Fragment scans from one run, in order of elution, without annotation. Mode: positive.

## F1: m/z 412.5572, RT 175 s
136.065 [100%]; 335.068 [13%]; 352.864 [12%]; 129.107 [11%]; 337.211 [10%]; 185.094 [9%];
268.126 [9%]; 397.018 [9%]; 357.046 [9%]; 370.877 [9%]; 257.106 [8%]; 323.044 [8%];
114.061 [8%]; 350.076 [8%]; 370.661 [8%]; 175.074 [8%]; 274.126 [7%]; 332.861 [7%];
333.970 [7%]; 397.097 [7%]; 310.917 [7%]; 371.880 [7%]; 188.075 [7%]; 402.758 [7%];
230.141 [7%]; 293.902 [6%]; 251.086 [6%]; 316.843 [6%]; 356.894 [6%]; 110.075 [6%];
217.991 [6%]; 84.087 [6%]; 138.057 [6%]; 238.956 [6%]; 385.448 [6%]; 264.058 [6%]

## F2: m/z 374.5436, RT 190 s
243.088 [100%]; 216.075 [14%]; 359.130 [11%]; 129.106 [7%]; 136.064 [6%]; 200.080 [5%];
330.922 [5%]; 199.114 [4%]; 294.895 [4%]; 185.105 [4%]; 188.081 [4%]; 175.122 [4%];
181.096 [4%]; 130.064 [4%]; 372.889 [4%]; 314.854 [4%]

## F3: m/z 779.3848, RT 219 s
779.390 [100%]; 665.357 [16%]; 762.373 [16%]; 647.336 [8%]; 212.123 [6%]; 693.981 [6%];
763.381 [6%]; 159.092 [6%]; 610.947 [6%]; 619.337 [6%]; 557.591 [5%]; 284.138 [5%];
581.131 [5%]; 308.091 [5%]; 161.073 [5%]; 646.604 [5%]; 414.181 [5%]; 648.353 [5%];
690.366 [5%]; 720.347 [4%]; 126.058 [4%]; 383.234 [4%]; 648.319 [4%]; 145.050 [4%];
188.108 [4%]; 139.060 [4%]; 213.132 [4%]; 467.682 [4%]; 484.181 [4%]; 515.918 [4%];
736.372 [4%]; 747.382 [4%]; 147.077 [4%]; 747.692 [4%]; 508.306 [4%]; 84.086 [4%]

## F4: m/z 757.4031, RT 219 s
284.157 [100%]; 383.226 [95%]; 496.309 [20%]; 384.232 [20%]; 256.165 [20%]; 342.200 [19%];
185.091 [13%]; 215.140 [12%]; 243.132 [11%]; 497.316 [9%]; 285.153 [8%]; 357.182 [8%];
186.090 [8%]; 262.103 [7%]; 737.740 [6%]; 135.007 [6%]; 213.160 [6%]; 638.277 [6%];
627.584 [6%]; 257.163 [6%]; 312.110 [5%]; 754.765 [5%]; 226.093 [5%]; 199.150 [5%];
286.107 [5%]; 474.253 [5%]; 744.667 [5%]; 375.182 [4%]; 606.822 [4%]; 115.090 [4%];
361.222 [4%]; 145.094 [4%]; 217.086 [4%]; 365.102 [4%]; 419.190 [4%]; 513.288 [4%]

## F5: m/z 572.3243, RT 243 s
120.085 [100%]; 226.155 [87%]; 129.104 [72%]; 331.164 [58%]; 328.164 [57%]; 171.113 [56%];
212.107 [55%]; 217.131 [52%]; 116.076 [51%]; 136.075 [49%]; 565.728 [47%]; 264.119 [46%];
112.078 [45%]; 245.133 [45%]; 86.092 [43%]; 195.117 [41%]; 276.187 [40%]; 373.213 [40%];
384.097 [39%]; 215.107 [38%]; 412.267 [38%]; 412.345 [38%]; 114.051 [37%]; 134.049 [37%];
199.107 [37%]; 239.055 [37%]; 567.252 [37%]; 104.049 [36%]; 234.101 [36%]; 125.113 [35%];
456.265 [35%]; 548.289 [35%]; 276.163 [34%]; 84.084 [33%]; 133.064 [33%]; 214.111 [33%]

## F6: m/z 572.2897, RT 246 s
120.084 [100%]; 331.159 [38%]; 129.105 [24%]; 226.158 [23%]; 226.117 [16%]; 277.117 [15%];
217.134 [12%]; 116.077 [11%]; 209.095 [11%]; 244.128 [10%]; 376.180 [10%]; 276.170 [9%];
229.114 [9%]; 134.049 [9%]; 198.118 [9%]; 199.070 [9%]; 314.134 [8%]; 570.213 [8%];
460.264 [7%]; 217.078 [7%]; 461.273 [7%]; 169.098 [7%]; 126.025 [6%]; 103.057 [6%];
374.215 [6%]; 469.246 [6%]; 378.219 [6%]; 428.028 [6%]; 102.060 [6%]; 272.122 [6%];
345.127 [6%]; 308.200 [6%]; 258.138 [5%]; 211.146 [5%]; 86.100 [5%]; 244.040 [5%]

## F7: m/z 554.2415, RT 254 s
554.242 [100%]; 536.231 [62%]; 537.237 [18%]; 518.229 [14%]; 120.084 [12%]; 211.149 [7%];
459.336 [6%]; 519.234 [6%]; 159.093 [6%]; 289.159 [5%]; 407.145 [5%]; 538.238 [5%];
132.081 [5%]; 472.876 [5%]; 84.049 [5%]; 73.985 [5%]; 240.140 [5%]; 102.063 [4%];
102.091 [4%]; 112.081 [4%]; 447.663 [4%]; 157.083 [4%]; 202.079 [4%]; 280.165 [4%];
352.873 [4%]; 396.926 [4%]; 216.064 [4%]; 315.108 [4%]; 434.938 [4%]; 160.101 [4%];
483.241 [4%]; 191.115 [4%]; 500.192 [4%]; 149.132 [4%]; 505.234 [4%]; 390.883 [4%]

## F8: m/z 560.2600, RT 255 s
560.261 [100%]; 129.109 [13%]; 449.258 [8%]; 284.138 [8%]; 136.062 [7%]; 478.521 [7%];
329.937 [7%]; 159.095 [7%]; 182.098 [6%]; 246.052 [6%]; 554.254 [6%]; 367.219 [6%];
198.160 [6%]; 381.004 [6%]; 558.226 [6%]; 85.054 [6%]; 480.478 [6%]; 203.089 [6%];
208.104 [6%]; 316.828 [6%]; 183.153 [5%]; 321.124 [5%]; 441.538 [5%]; 131.087 [5%];
120.087 [5%]; 258.155 [5%]; 459.179 [5%]; 530.289 [5%]; 337.375 [5%]; 456.503 [5%];
506.247 [5%]; 400.406 [5%]

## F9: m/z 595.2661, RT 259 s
554.244 [100%]; 572.251 [25%]; 555.248 [24%]; 556.240 [15%]; 536.222 [11%]; 573.249 [6%];
537.241 [5%]

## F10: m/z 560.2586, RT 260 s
560.259 [100%]; 558.243 [5%]; 538.214 [4%]; 382.780 [4%]; 388.893 [4%]; 493.168 [4%];
542.263 [4%]; 256.138 [4%]; 449.473 [4%]; 141.104 [3%]; 484.241 [3%]; 319.205 [3%];
503.283 [3%]; 541.234 [3%]; 558.752 [3%]; 213.126 [3%]; 120.077 [3%]; 233.148 [3%];
156.080 [3%]; 557.242 [3%]; 255.109 [3%]; 554.236 [3%]; 364.145 [3%]; 187.075 [3%];
428.932 [3%]; 402.124 [3%]; 480.492 [3%]

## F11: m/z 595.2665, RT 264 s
554.239 [100%]; 572.254 [37%]; 555.244 [36%]; 536.232 [36%]; 573.260 [15%]; 556.250 [12%];
519.214 [9%]; 574.247 [7%]; 557.241 [7%]; 203.023 [6%]; 552.235 [6%]; 189.092 [6%];
217.124 [5%]; 285.101 [5%]; 516.219 [5%]; 186.120 [5%]; 417.183 [5%]; 462.259 [5%];
382.822 [5%]; 479.169 [5%]; 227.134 [5%]; 508.281 [5%]; 236.144 [5%]; 197.129 [4%];
204.000 [4%]; 576.246 [4%]; 595.267 [4%]; 103.055 [4%]; 129.100 [4%]; 405.026 [4%]

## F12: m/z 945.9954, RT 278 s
943.993 [100%]; 946.007 [16%]; 824.789 [7%]; 254.151 [7%]; 736.072 [7%]; 104.060 [7%];
775.616 [7%]; 814.171 [7%]; 441.067 [6%]; 609.314 [5%]; 811.443 [5%]

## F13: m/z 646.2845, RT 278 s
554.245 [100%]; 572.250 [18%]; 555.249 [16%]; 644.012 [11%]; 573.259 [8%]; 552.226 [7%];
135.001 [6%]; 573.076 [5%]; 521.870 [4%]; 447.858 [4%]; 136.080 [4%]; 458.557 [4%];
534.204 [4%]

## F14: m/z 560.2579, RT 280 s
560.261 [100%]; 558.342 [23%]; 398.231 [22%]; 554.241 [9%]; 557.243 [8%]; 337.250 [7%];
558.247 [7%]; 427.278 [5%]; 540.315 [4%]; 399.237 [4%]; 524.233 [4%]; 285.181 [4%];
555.255 [3%]; 504.232 [3%]; 506.243 [3%]; 541.334 [3%]; 199.150 [3%]; 556.254 [3%];
352.208 [2%]; 469.288 [2%]; 536.234 [2%]; 512.338 [2%]; 482.287 [2%]; 522.260 [2%];
237.173 [2%]; 443.724 [2%]; 519.272 [2%]; 227.147 [2%]; 255.059 [2%]; 438.893 [2%];
244.025 [2%]; 337.217 [2%]; 161.134 [2%]; 455.839 [2%]; 105.072 [2%]; 295.254 [2%]

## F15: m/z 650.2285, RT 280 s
554.242 [100%]; 555.249 [29%]; 572.260 [18%]; 556.244 [8%]; 557.244 [5%]; 573.256 [5%]

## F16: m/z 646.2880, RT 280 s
554.247 [100%]; 555.250 [21%]; 572.253 [18%]; 556.237 [5%]

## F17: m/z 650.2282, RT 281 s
554.243 [100%]; 555.248 [31%]; 572.250 [14%]; 556.245 [8%]; 573.261 [5%]

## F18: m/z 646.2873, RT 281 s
554.243 [100%]; 555.247 [18%]; 572.252 [11%]; 556.239 [6%]

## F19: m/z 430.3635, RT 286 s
430.365 [100%]; 412.353 [10%]; 208.207 [6%]; 286.217 [5%]; 260.194 [5%]; 123.119 [5%];
158.111 [5%]; 169.105 [4%]; 281.959 [4%]; 187.146 [4%]; 194.190 [4%]; 337.199 [4%];
183.137 [4%]; 354.834 [3%]; 248.939 [3%]; 108.922 [3%]; 413.355 [3%]; 157.017 [3%];
275.896 [3%]; 262.214 [3%]; 261.199 [3%]; 164.148 [3%]; 288.854 [3%]; 136.114 [3%];
197.135 [3%]; 94.068 [3%]; 222.175 [3%]; 313.913 [3%]; 107.089 [3%]; 250.010 [3%];
185.135 [3%]; 151.136 [3%]; 414.368 [3%]; 224.918 [3%]; 228.223 [3%]

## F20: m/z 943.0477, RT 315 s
86.102 [100%]; 136.080 [61%]; 120.087 [57%]; 544.271 [57%]; 331.134 [54%]; 273.114 [54%];
323.171 [54%]; 393.153 [49%]; 183.127 [48%]; 386.197 [47%]; 229.114 [45%]; 400.218 [45%];
486.199 [45%]; 185.165 [43%]; 300.135 [42%]; 429.894 [42%]; 785.738 [42%]; 129.104 [41%];
487.242 [41%]; 172.068 [41%]; 177.074 [41%]; 343.196 [41%]; 530.959 [40%]; 615.372 [40%];
618.272 [40%]; 234.120 [40%]; 515.239 [40%]; 87.060 [38%]; 235.105 [38%]; 463.212 [38%];
547.226 [38%]; 678.999 [38%]; 710.686 [38%]; 84.048 [38%]; 927.426 [38%]; 509.820 [37%]

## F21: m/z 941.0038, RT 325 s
120.084 [100%]; 136.079 [80%]; 159.093 [78%]; 86.099 [50%]; 147.084 [38%]; 330.163 [36%];
127.045 [35%]; 207.108 [35%]; 414.189 [33%]; 235.105 [32%]; 239.107 [29%]; 421.157 [29%];
400.186 [28%]; 601.246 [28%]; 334.138 [28%]; 576.313 [28%]; 310.088 [27%]; 522.726 [27%];
717.185 [27%]; 887.198 [27%]; 226.117 [26%]; 440.200 [26%]; 609.333 [26%]; 214.160 [25%];
578.948 [25%]; 702.040 [25%]; 244.094 [25%]; 697.885 [25%]; 87.110 [24%]; 285.089 [24%];
279.117 [23%]; 499.298 [23%]; 506.257 [23%]; 690.386 [23%]; 229.089 [23%]; 343.179 [23%]

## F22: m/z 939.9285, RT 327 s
159.094 [100%]; 136.081 [65%]; 120.084 [59%]; 600.239 [54%]; 229.118 [47%]; 104.057 [44%];
130.067 [41%]; 517.260 [41%]; 747.321 [39%]; 226.088 [37%]; 610.333 [35%]; 330.198 [34%];
211.148 [34%]; 779.665 [33%]; 86.103 [33%]; 302.112 [33%]; 273.115 [31%]; 183.083 [30%];
794.166 [30%]; 213.159 [28%]; 290.147 [28%]; 479.268 [28%]; 185.052 [28%]; 235.115 [27%];
343.174 [27%]; 421.183 [27%]; 665.369 [27%]; 751.814 [26%]; 169.098 [25%]; 228.124 [25%];
510.237 [25%]; 214.117 [24%]; 902.528 [24%]; 173.130 [24%]; 805.699 [24%]; 811.349 [24%]

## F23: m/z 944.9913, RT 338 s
944.993 [100%]; 120.084 [76%]; 159.089 [59%]; 136.080 [35%]; 135.005 [33%]; 187.145 [29%];
86.098 [27%]; 705.341 [27%]; 212.145 [25%]; 260.146 [23%]; 204.078 [23%]; 463.239 [23%];
311.163 [22%]; 567.209 [22%]; 733.761 [22%]; 160.099 [22%]; 502.238 [22%]; 233.102 [22%];
258.092 [22%]; 549.294 [22%]; 164.044 [21%]; 278.127 [21%]; 881.831 [21%]; 87.096 [21%];
337.284 [21%]; 472.751 [20%]; 541.289 [20%]; 562.817 [20%]; 642.790 [20%]; 186.084 [20%];
130.048 [20%]; 337.214 [20%]; 385.105 [20%]; 583.230 [20%]; 121.085 [19%]; 215.135 [19%]

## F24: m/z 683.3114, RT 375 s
481.233 [100%]; 604.301 [85%]; 580.294 [83%]; 650.303 [72%]; 188.096 [67%]; 246.096 [67%];
521.204 [63%]; 622.020 [61%]; 361.268 [60%]; 326.056 [54%]; 385.279 [52%]; 524.264 [46%];
566.276 [46%]; 503.179 [44%]; 97.973 [42%]; 497.181 [38%]; 296.042 [38%]; 134.062 [34%];
498.155 [34%]; 592.037 [33%]; 668.291 [32%]; 610.329 [32%]; 123.086 [31%]; 260.043 [31%];
166.054 [30%]; 556.300 [30%]; 170.085 [30%]; 463.221 [29%]; 644.281 [29%]; 308.054 [29%];
119.092 [28%]; 522.224 [28%]; 558.547 [28%]; 607.334 [28%]; 669.308 [28%]; 523.290 [28%]

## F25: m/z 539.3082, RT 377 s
483.246 [100%]; 146.984 [65%]; 337.271 [43%]; 240.098 [15%]; 104.111 [11%]; 484.250 [11%];
184.075 [10%]; 359.255 [9%]; 338.278 [6%]; 86.102 [5%]; 503.183 [4%]

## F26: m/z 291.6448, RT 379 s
184.074 [100%]; 125.004 [45%]; 216.979 [42%]; 240.099 [35%]; 104.111 [23%]; 181.027 [18%];
198.970 [13%]; 190.964 [11%]; 86.101 [10%]; 228.979 [9%]; 149.015 [8%]; 185.076 [7%];
91.061 [6%]; 105.073 [6%]; 162.949 [6%]; 154.943 [6%]; 180.959 [6%]; 244.029 [5%];
246.984 [5%]; 172.952 [5%]; 131.004 [5%]; 241.103 [5%]; 112.996 [5%]; 155.039 [5%];
229.078 [5%]; 136.935 [4%]; 98.987 [4%]

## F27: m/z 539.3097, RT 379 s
146.984 [100%]; 184.075 [93%]; 483.247 [93%]; 337.274 [42%]; 104.111 [14%]; 484.247 [13%];
359.255 [11%]; 497.189 [7%]; 164.995 [5%]

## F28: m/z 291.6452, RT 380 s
184.074 [100%]; 125.003 [40%]; 216.978 [32%]; 240.100 [29%]; 104.112 [25%]; 190.964 [21%];
181.028 [18%]; 228.978 [15%]; 172.952 [9%]; 112.995 [9%]; 86.101 [9%]; 198.969 [8%];
149.015 [7%]; 185.078 [7%]; 162.949 [6%]; 229.074 [6%]; 136.933 [6%]; 258.041 [6%];
180.961 [5%]; 192.960 [5%]; 189.042 [4%]

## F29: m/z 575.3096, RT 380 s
184.075 [100%]; 240.100 [70%]; 104.111 [34%]; 497.193 [28%]; 385.271 [22%]; 507.243 [19%];
361.275 [18%]; 531.243 [15%]; 503.184 [15%]; 566.318 [14%]; 479.188 [12%]; 146.984 [11%];
362.275 [11%]; 568.348 [9%]; 364.016 [9%]; 521.192 [9%]; 343.199 [8%]; 241.103 [7%];
91.058 [6%]; 383.178 [6%]; 407.253 [6%]; 544.339 [5%]; 367.197 [5%]; 532.249 [5%];
395.194 [5%]; 523.199 [5%]; 498.207 [4%]; 129.057 [4%]

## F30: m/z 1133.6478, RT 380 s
568.339 [100%]; 566.321 [98%]; 590.320 [97%]; 184.073 [82%]; 567.329 [37%]; 591.322 [27%];
531.252 [24%]; 569.340 [24%]; 1133.645 [24%]; 544.347 [23%]; 104.112 [15%]; 507.245 [13%];
545.336 [10%]; 520.349 [9%]; 570.340 [9%]; 592.344 [9%]; 185.078 [7%]; 592.304 [6%];
146.984 [6%]; 521.347 [6%]; 532.245 [5%]; 658.299 [5%]; 1129.374 [4%]

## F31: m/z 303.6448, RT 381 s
184.074 [100%]; 240.098 [48%]; 125.002 [44%]; 216.979 [35%]; 190.967 [28%]; 228.979 [23%];
246.988 [23%]; 181.027 [21%]; 172.956 [21%]; 104.112 [19%]; 86.102 [15%]; 255.090 [14%];
136.937 [14%]; 154.942 [14%]; 198.971 [13%]; 227.057 [12%]; 98.987 [11%]; 105.075 [11%];
234.992 [11%]; 180.955 [10%]; 112.995 [10%]; 185.082 [9%]; 209.050 [8%]; 148.999 [8%];
151.047 [8%]; 87.105 [8%]; 241.071 [7%]; 216.945 [7%]; 192.956 [7%]; 210.967 [7%];
209.088 [7%]; 107.086 [7%]; 188.040 [7%]; 162.947 [7%]; 123.013 [6%]; 149.014 [6%]

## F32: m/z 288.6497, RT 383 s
184.073 [100%]; 125.003 [39%]; 104.110 [29%]; 214.942 [22%]; 256.006 [20%]; 131.005 [19%];
240.100 [19%]; 216.976 [18%]; 95.091 [16%]; 149.014 [15%]; 274.013 [15%]; 181.028 [13%];
102.095 [12%]; 167.025 [12%]; 270.974 [11%]; 190.959 [11%]; 112.992 [10%]; 272.982 [10%];
86.100 [10%]; 198.969 [10%]; 180.957 [9%]; 228.978 [9%]; 258.016 [9%]; 134.980 [9%];
231.953 [9%]; 216.946 [8%]; 252.954 [8%]; 139.015 [7%]; 222.944 [7%]; 237.994 [7%];
155.002 [7%]; 162.948 [6%]; 188.924 [6%]; 164.989 [6%]; 163.016 [6%]; 215.008 [6%]

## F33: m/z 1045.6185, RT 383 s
520.337 [100%]; 521.340 [38%]; 544.338 [36%]; 542.319 [16%]; 522.343 [12%]; 545.339 [12%];
184.074 [10%]; 104.111 [7%]

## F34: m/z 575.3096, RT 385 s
104.111 [100%]; 184.075 [15%]; 575.310 [13%]; 526.326 [11%]; 497.194 [10%]; 550.332 [8%];
240.099 [7%]; 507.246 [6%]; 503.186 [6%]; 531.245 [6%]; 568.340 [5%]; 105.115 [5%];
385.268 [5%]; 544.335 [4%]

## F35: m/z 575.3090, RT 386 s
104.111 [100%]; 184.074 [23%]; 497.199 [13%]; 575.311 [12%]; 507.240 [11%]; 550.324 [11%];
544.339 [10%]; 240.100 [9%]; 503.182 [9%]; 531.242 [8%]; 526.331 [7%]; 568.341 [6%];
367.191 [6%]; 385.275 [6%]; 521.197 [5%]; 105.115 [5%]; 86.101 [4%]; 314.068 [4%];
566.320 [4%]; 479.186 [4%]

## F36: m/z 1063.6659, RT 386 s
520.338 [100%]; 104.112 [69%]; 544.338 [53%]; 542.320 [32%]; 1063.675 [27%]; 521.338 [25%];
545.338 [22%]; 566.323 [19%]; 184.078 [19%]; 543.323 [15%]; 590.323 [12%]; 1061.657 [8%];
567.332 [6%]; 568.338 [6%]; 591.326 [6%]; 546.339 [6%]

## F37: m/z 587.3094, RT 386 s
531.246 [100%]; 104.111 [64%]; 532.250 [14%]; 184.074 [9%]; 146.984 [5%]; 550.324 [4%]

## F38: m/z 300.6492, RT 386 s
184.074 [100%]; 104.111 [44%]; 216.982 [29%]; 240.097 [23%]; 228.979 [20%]; 112.994 [17%];
190.963 [15%]; 125.001 [14%]; 86.104 [13%]; 162.946 [12%]; 105.074 [11%]; 227.060 [11%];
185.075 [10%]; 149.015 [10%]; 256.002 [10%]; 214.941 [9%]; 98.989 [9%]; 154.944 [8%];
172.948 [7%]; 163.017 [7%]; 181.025 [6%]; 274.016 [6%]; 155.002 [6%]; 252.948 [6%];
131.012 [6%]; 150.042 [6%]; 180.957 [5%]; 165.009 [5%]; 136.936 [5%]; 256.102 [5%];
140.987 [5%]; 176.997 [5%]; 206.932 [5%]; 213.035 [5%]; 153.998 [5%]; 270.964 [5%]

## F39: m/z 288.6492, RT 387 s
184.074 [100%]; 104.111 [59%]; 125.003 [28%]; 216.976 [25%]; 149.012 [22%]; 240.098 [21%];
190.965 [17%]; 167.024 [16%]; 112.996 [16%]; 228.981 [15%]; 256.005 [10%]; 131.009 [10%];
246.984 [10%]; 181.030 [9%]; 86.100 [8%]; 172.956 [8%]; 140.985 [8%]; 109.105 [8%];
136.935 [7%]; 172.028 [7%]; 210.969 [6%]; 163.017 [6%]; 258.042 [6%]; 217.985 [6%];
208.973 [6%]; 241.019 [5%]; 154.942 [5%]; 197.033 [5%]; 185.075 [5%]; 134.994 [5%];
214.940 [5%]; 188.929 [5%]; 254.992 [5%]; 232.967 [5%]; 98.990 [5%]; 132.998 [5%]

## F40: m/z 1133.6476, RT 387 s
566.323 [100%]; 104.110 [93%]; 590.325 [89%]; 568.339 [85%]; 591.321 [37%]; 569.338 [31%];
544.339 [31%]; 1133.645 [26%]; 567.323 [19%]; 542.322 [18%]; 184.076 [17%]; 520.337 [14%];
531.251 [13%]; 545.361 [10%]; 546.337 [9%]; 521.357 [5%]; 357.194 [5%]; 138.973 [4%];
483.252 [4%]; 560.358 [4%]; 762.179 [4%]; 86.100 [4%]; 592.325 [4%]

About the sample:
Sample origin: Mus musculus
Mass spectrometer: maXis 4G
Extract: methanol-water (7:3)
Material: liver
Treatment: PLT bile acid gavage
Project: Bile acids gavage experiment
MassIVE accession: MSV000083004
